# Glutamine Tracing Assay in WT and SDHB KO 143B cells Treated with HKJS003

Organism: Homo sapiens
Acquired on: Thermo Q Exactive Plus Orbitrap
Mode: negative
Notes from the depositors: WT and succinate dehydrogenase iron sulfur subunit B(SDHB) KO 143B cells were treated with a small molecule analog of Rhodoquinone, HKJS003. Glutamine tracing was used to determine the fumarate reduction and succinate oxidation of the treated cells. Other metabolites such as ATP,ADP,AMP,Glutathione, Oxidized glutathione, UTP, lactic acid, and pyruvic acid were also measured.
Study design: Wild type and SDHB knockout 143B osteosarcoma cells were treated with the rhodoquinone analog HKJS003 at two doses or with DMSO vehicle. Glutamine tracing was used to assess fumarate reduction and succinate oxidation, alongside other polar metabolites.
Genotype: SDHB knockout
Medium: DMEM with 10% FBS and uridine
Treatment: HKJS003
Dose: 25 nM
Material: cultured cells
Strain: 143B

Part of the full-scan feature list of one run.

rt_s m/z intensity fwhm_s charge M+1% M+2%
661 290.968 6.4e4 10 - - -
661 88.003 4.8e4 6 - - -
662 132.028 3.1e5 15 - - -
662 112.011 2.9e5 19 - - -
662 87.035 1.6e5 12 - - -
662 294.959 9.8e4 17 - - -
662 290.945 9.3e4 20 1 7 -
662 376.984 9.1e4 25 1 31 -
662 298.004 5.3e4 41 - - -
662 93.000 5.2e4 42 - - -
662 206.163 5.2e4 17 - - -
662 293.998 5.1e4 36 - - -
662 136.961 4.7e4 9 - - -
664 117.020 1.7e5 7 - - -
664 137.027 1.7e5 55 - - -
664 159.030 1.3e5 20 - - -
664 149.035 7.8e4 20 - - -
664 90.970 6.3e4 13 - - -
664 168.041 5.8e4 7 - - -
664 452.976 4.8e4 13 - - -
665 89.013 1.2e5 23 - - -
665 132.019 1.1e5 22 - - -
665 107.037 1.1e5 9 - - -
665 132.039 9.2e4 15 - - -
665 147.055 9.0e4 15 - - -
665 170.046 8.9e4 23 - - -
665 217.073 8.6e4 15 - - -
665 148.062 8.1e4 26 - - -
665 158.054 7.3e4 9 - - -
665 218.068 7.2e4 19 - - -
665 189.041 7.1e4 19 - - -
665 212.057 7.0e4 12 - - -
665 155.045 6.8e4 9 - - -
665 201.089 5.7e4 10 - - -
665 108.032 5.7e4 15 - - -
665 151.039 5.1e4 13 - - -
665 249.090 4.6e4 9 - - -
667 197.040 1.3e5 19 - - -
667 118.004 8.0e4 10 - - -
667 207.088 6.7e4 12 - - -
667 238.910 5.7e4 73 - - -
667 206.068 5.0e4 7 - - -
668 219.088 6.6e4 15 - - -
668 141.066 6.2e4 6 - - -
668 119.035 5.9e4 13 - - -
668 169.123 5.2e4 13 - - -
670 199.062 1.2e5 20 - - -
670 143.035 8.7e4 19 - - -
670 398.956 8.1e4 17 - - -
670 173.118 6.4e4 170 - - -
670 164.065 6.0e4 13 - - -
670 220.899 4.7e4 4 - - -
671 360.971 2.5e5 25 1 7 -
671 115.029 9.1e4 17 - - -
671 188.094 7.3e4 12 - - -
671 218.104 6.8e4 22 - - -
671 80.010 6.5e4 29 - - -
671 231.089 6.1e4 15 - - -
671 172.070 6.0e4 7 - - -
671 251.969 5.1e4 16 - - -
671 163.050 5.0e4 10 - - -
671 458.949 8.0e4 17 - - -
673 168.990 1.1e5 19 - - -
673 340.993 8.2e4 17 - - -
673 604.071 5.6e4 12 1 54 23
673 197.895 5.1e4 10 - - -
674 94.003 1.3e5 12 - - -
674 111.044 5.8e4 31 - - -
675 482.975 2.9e5 13 - - -
675 481.978 1.1e5 16 - - -
675 213.149 7.5e4 48 - - -
675 191.028 5.0e4 6 - - -
675 129.038 4.8e4 7 - - -
675 206.163 4.7e4 9 - - -
677 216.928 1.6e5 90 - - -
677 136.039 5.4e4 78 - - -
678 117.020 1.5e5 6 - - -
678 107.037 1.1e5 10 - - -
678 172.051 9.9e4 9 - - -
678 123.030 8.0e4 22 - - -
678 96.044 6.2e4 19 - - -
678 117.045 6.1e4 6 - - -
678 141.066 5.2e4 6 - - -
678 155.045 5.1e4 6 - - -
678 229.073 5.0e4 4 - - -
678 112.998 4.8e4 6 - - -
678 127.039 4.8e4 7 - - -
678 140.071 4.7e4 10 - - -
679 369.000 1.3e5 19 - - -
680 104.024 7.8e4 12 - - -
680 155.070 6.2e4 55 - - -
680 101.034 5.8e4 42 - - -
680 84.019 5.6e4 6 - - -
681 191.010 6.0e4 13 - - -
684 99.008 5.2e4 19 - - -
684 150.001 5.1e4 13 - - -
684 136.023 4.9e4 22 - - -
684 151.039 4.9e4 6 - - -
684 111.044 4.7e4 15 - - -
686 131.082 2.7e5 17 - - -
